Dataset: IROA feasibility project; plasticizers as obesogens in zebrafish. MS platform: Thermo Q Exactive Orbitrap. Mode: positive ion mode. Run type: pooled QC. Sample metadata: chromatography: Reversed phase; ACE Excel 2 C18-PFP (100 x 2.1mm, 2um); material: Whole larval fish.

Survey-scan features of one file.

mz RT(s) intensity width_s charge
70.073 215 2.9e5 5 -
145.079 215 2.2e5 5 -
135.066 215 1.9e5 5 -
263.093 215 3.5e5 4 1
154.080 215 3.3e5 5 2
253.139 215 2.2e5 4 -
230.070 215 1.7e5 8 1
153.583 215 1.6e5 5 -
161.049 215 1.6e5 6 -
337.116 215 1.4e5 4 1
122.556 215 2.8e5 7 -
92.536 215 2.8e5 8 -
190.046 215 2.0e5 7 1
169.047 216 3.1e5 5 1
263.106 216 1.9e5 6 -
97.991 216 1.4e5 9 -
147.065 216 1.8e5 5 1
113.551 216 1.7e5 8 -
208.045 216 1.5e5 7 1
101.060 220 3.6e5 7 1
282.119 220 5.7e5 6 -
102.034 221 4.3e5 58 -
129.055 221 4.0e5 5 1
144.065 224 1.3e5 6 1
159.112 224 2.1e5 6 1
221.092 227 2.0e5 5 1
141.052 240 9.7e5 5 1
119.070 240 2.1e5 5 1
120.039 240 1.8e5 5 -
117.536 241 1.4e5 5 -
262.038 242 3.1e5 5 1
153.052 243 2.1e5 5 -
98.984 248 2.9e5 350 -
139.037 248 1.5e5 5 1
99.044 249 2.3e5 6 1
173.078 252 4.2e5 5 1
151.096 252 1.7e5 5 1
145.049 258 2.4e5 6 1
143.996 261 1.3e6 156 -
203.139 267 2.5e5 7 1
177.102 273 3.9e5 10 1
155.031 276 2.5e5 5 -
87.044 277 1.7e5 6 -
115.039 277 7.2e5 5 1
124.526 277 2.4e5 5 -
115.520 277 1.4e5 5 -
226.104 290 4.3e5 11 -
84.960 290 8.8e5 124 -
89.035 291 1.5e5 163 -
139.982 293 9.5e5 139 -
122.058 293 8.9e5 11 -
102.970 296 5.7e5 120 -
154.069 296 2.7e5 7 1
175.048 296 6.1e5 9 1
116.966 296 1.6e5 122 -
160.096 302 1.4e5 9 -
120.981 304 1.7e5 118 -
164.074 310 1.4e5 7 1
90.976 310 1.4e5 21 -
153.066 316 7.0e5 12 1
175.048 317 1.2e6 12 1
191.022 317 1.5e5 14 -
189.123 317 3.2e5 7 1
148.976 319 3.0e5 127 -
159.969 321 1.4e6 137 -
83.022 323 4.1e5 138 -
203.139 326 1.4e5 8 1
184.060 328 2.0e5 7 1
152.070 337 4.4e5 7 1
184.986 338 2.3e5 160 -
182.985 339 1.3e6 159 -
117.536 340 1.4e5 5 -
101.060 340 1.3e5 7 -
83.022 343 3.0e5 8 -
122.019 344 2.3e5 158 -
151.035 346 1.7e5 85 1
169.097 346 2.6e5 5 1
150.014 346 1.5e5 157 -
247.128 351 3.3e5 5 1
134.045 351 1.4e5 38 -
117.536 354 2.0e5 5 -
73.065 354 1.6e5 5 1
129.044 354 6.9e5 5 -
248.148 354 2.1e5 3 1
120.039 355 1.6e5 5 -
257.112 359 1.5e5 3 1
189.123 361 4.6e5 3 1
200.128 362 1.8e5 2 1
127.050 362 1.6e5 3 -
202.179 362 2.1e5 2 1
125.071 365 2.0e5 4 1
116.546 365 1.7e5 3 -
291.069 365 1.5e5 3 1
137.045 366 8.4e5 2 1
269.087 366 3.7e5 2 1
217.154 366 1.9e5 3 1
223.104 367 1.5e5 3 1
90.055 368 5.3e5 33 -
144.102 368 1.8e5 4 -
171.112 368 3.7e5 4 1
248.148 368 1.9e5 2 1
170.081 369 1.7e5 3 1
251.105 369 1.6e5 3 1
171.065 370 2.4e5 3 1
143.534 370 1.7e5 2 -
206.102 370 1.5e5 2 1
125.059 370 2.3e5 3 1
183.062 370 1.6e5 3 1
183.051 372 5.5e5 3 1
92.522 372 2.6e5 41 -
81.521 372 9.6e5 34 -
99.512 373 2.4e5 21 -
100.029 373 1.3e5 43 -
180.101 374 2.1e5 2 -
70.013 374 1.0e6 37 -
185.080 374 1.4e5 3 -
241.154 375 7.2e5 4 1
153.055 375 1.3e5 2 -
171.102 375 1.2e6 3 -
250.038 375 4.8e5 4 -
171.064 375 3.5e5 3 -
210.051 375 2.7e5 4 -
125.098 375 1.7e5 3 -
148.076 375 1.4e5 3 -
70.013 375 9.0e5 1 -
194.089 375 5.1e5 3 -
130.966 375 3.3e5 146 -
109.074 375 1.6e5 3 -
143.534 375 1.5e5 3 -
77.038 375 5.9e5 2 1
211.057 375 5.6e5 2 -
165.864 375 2.6e5 2 -
206.102 375 1.4e5 2 -
331.164 375 1.4e5 2 -
118.065 375 1.3e5 3 -
91.053 375 4.6e5 3 -
79.054 375 2.8e5 3 -
121.078 375 1.8e5 3 -
137.069 375 1.4e5 3 -
107.049 376 7.0e5 3 1
204.042 376 3.3e5 3 -
186.956 376 1.6e5 119 -
155.080 376 2.2e5 3 -
104.062 376 2.2e5 3 -
263.106 376 5.7e5 2 1
131.081 376 3.7e5 41 -
74.023 376 1.4e5 1 -
70.012 377 9.4e5 54 -
111.039 377 6.2e5 7 -
102.128 377 4.2e5 11 -
125.023 377 2.2e5 3 -
90.055 377 7.4e5 17 -
85.076 377 1.6e5 45 -
113.963 378 3.3e5 102 -
158.961 378 9.4e5 182 -
82.537 378 5.8e5 164 -
158.003 378 1.9e5 204 -
118.123 378 1.9e5 5 -
143.040 379 1.4e5 110 -
293.074 379 1.4e5 2 1
192.533 379 2.0e5 2 2
328.103 379 4.1e5 2 1
183.528 379 3.3e5 2 2
345.128 379 3.2e5 2 1
204.041 379 2.8e5 2 2
350.085 379 1.8e5 2 1
169.097 381 7.5e5 3 1
162.998 381 5.6e5 120 -
153.037 383 1.3e5 2 -
161.597 383 6.6e5 2 2
212.091 384 3.6e5 2 1
181.094 385 4.5e5 3 1
117.091 387 2.8e5 3 -
135.102 387 2.7e5 4 1
152.128 387 2.5e5 4 1
158.087 387 1.5e5 4 -
144.102 387 6.3e5 2 1
146.117 388 4.2e5 3 1
116.546 389 2.9e5 4 -
171.065 389 2.0e5 6 1
219.133 390 4.2e5 3 1
219.079 390 4.2e5 4 1
185.627 390 2.6e5 4 2
184.040 390 1.8e5 3 -
192.065 390 8.8e5 2 1
136.076 390 2.6e5 2 1
229.639 391 2.9e5 4 2
202.144 391 1.6e5 2 1
123.080 391 1.5e5 9 -
216.123 392 2.2e5 3 1
254.160 392 1.4e5 2 -
193.047 392 5.1e5 3 1
188.092 392 2.9e5 2 1
206.138 392 1.5e5 2 -
228.120 392 1.4e5 2 -
170.045 393 6.4e5 2 1
187.094 395 4.9e5 2 1
144.102 395 3.7e5 3 1
171.113 396 6.2e5 3 1
152.070 397 2.8e5 2 1
